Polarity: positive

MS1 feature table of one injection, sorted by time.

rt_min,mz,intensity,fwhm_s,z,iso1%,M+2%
5.75,169.980,1.1e1,4,-,-,-
5.76,102.014,8.1e0,7,-,-,-
5.76,241.882,8.1e0,5,-,-,-
5.77,111.984,2.1e1,14,-,-,-
5.78,142.960,7.1e0,3,-,-,-
5.78,412.035,3.1e1,3,-,-,-
5.78,114.973,1.5e1,6,-,-,-
5.78,145.931,1.3e1,8,-,-,-
5.79,154.996,1.8e1,5,-,-,-
5.80,579.126,5.2e1,4,-,-,-
5.80,111.980,1.9e1,9,-,-,-
5.80,112.013,1.9e1,5,-,-,-
5.82,100.508,1.3e1,16,-,-,-
5.83,169.975,1.8e1,7,-,-,-
5.83,143.955,8.1e0,4,-,-,-
5.84,112.956,1.4e1,7,-,-,-
5.84,115.961,1.5e1,7,-,-,-
5.85,141.959,5.8e1,15,-,-,-
5.85,102.091,1.5e1,14,-,-,-
5.86,130.965,5.7e1,11,-,-,-
5.89,237.960,3.0e1,4,-,-,-
5.89,139.035,2.1e1,5,-,-,-
5.89,171.144,1.1e1,5,-,-,-
5.90,1478.814,1.5e1,4,-,-,-
5.90,159.966,1.2e1,6,-,-,-
5.93,341.143,1.6e1,3,-,-,-
5.93,1048.622,8.3e0,3,-,-,-
5.95,158.005,1.9e1,10,-,-,-
5.95,1479.179,1.0e1,5,-,-,-
5.95,186.956,4.6e1,31,-,-,-
5.95,102.015,8.1e0,3,-,-,-
5.96,115.966,1.7e1,9,-,-,-
5.97,111.982,2.1e1,8,-,-,-
5.97,117.960,1.3e1,6,-,-,-
6.00,113.966,6.0e1,5,-,-,-
6.00,115.959,1.4e1,6,-,-,-
6.00,112.958,1.4e1,6,-,-,-
6.00,1048.492,1.1e1,4,-,-,-
6.01,156.971,1.2e1,6,-,-,-
6.04,100.508,1.5e1,9,-,-,-
6.05,776.195,1.0e1,3,-,-,-
6.05,700.185,1.6e1,5,-,-,-
6.07,659.186,4.9e1,6,-,-,-
6.08,130.007,1.0e1,7,-,-,-
6.09,671.192,1.8e1,5,-,-,-
6.10,143.958,9.6e0,4,-,-,-
6.11,154.997,2.0e1,6,-,-,-
6.11,149.022,9.4e0,6,-,-,-
6.12,331.083,2.0e1,5,-,-,-
6.12,111.516,1.0e1,12,-,-,-
6.13,102.013,1.0e1,6,-,-,-
6.14,110.018,2.5e1,40,-,-,-
6.14,100.511,1.4e1,4,-,-,-
6.14,236.941,8.1e0,4,-,-,-
6.16,117.932,1.2e1,3,-,-,-
6.17,182.980,1.5e1,8,-,-,-
6.18,111.986,2.3e1,7,-,-,-
6.18,111.520,1.4e1,3,-,-,-
6.19,171.988,1.3e1,4,-,-,-
6.20,111.982,2.8e1,9,-,-,-
6.21,110.021,1.5e1,5,-,-,-
6.21,143.954,9.6e0,3,-,-,-
6.22,130.963,4.8e1,5,-,-,-
6.22,823.333,1.0e1,6,-,-,-
6.22,145.927,1.0e1,4,-,-,-
6.22,558.178,1.0e1,4,-,-,-
6.26,158.003,2.2e1,8,-,-,-
6.26,145.931,1.4e1,4,-,-,-
6.26,102.012,9.1e0,3,-,-,-
6.29,149.947,1.0e1,6,-,-,-
6.29,301.253,8.1e0,4,-,-,-
6.30,186.956,4.5e1,9,-,-,-
6.31,130.004,9.1e0,7,-,-,-
6.32,430.125,2.7e1,5,-,-,-
6.32,161.133,1.3e1,4,-,-,-
6.32,114.968,9.1e0,3,-,-,-
6.33,179.143,1.7e1,4,-,-,-
6.35,111.520,1.3e1,7,-,-,-
6.36,141.957,6.1e1,9,-,-,-
6.36,110.018,2.3e1,14,-,-,-
6.38,764.233,1.6e1,4,-,-,-
6.38,115.960,1.1e1,4,-,-,-
6.38,874.166,1.7e1,3,-,-,-
6.39,802.228,1.3e1,2,-,-,-
6.39,255.203,1.1e1,4,-,-,-
6.39,126.964,9.1e0,5,-,-,-
6.40,796.267,5.8e1,6,-,-,-
6.40,873.175,3.7e1,5,-,-,-
6.40,417.081,9.7e0,4,-,-,-
6.41,801.210,2.5e1,3,-,-,-
6.41,126.958,9.1e0,3,-,-,-
6.41,303.877,9.1e0,5,-,-,-
6.44,158.004,1.9e1,9,-,-,-
6.44,169.975,1.7e1,8,-,-,-
6.44,117.962,1.1e1,6,-,-,-
6.45,419.095,2.7e1,2,-,-,-
6.46,186.959,4.3e1,6,-,-,-
6.46,102.011,9.1e0,4,-,-,-
6.47,241.880,1.4e1,6,-,-,-
6.48,130.965,5.4e1,6,1,13,-
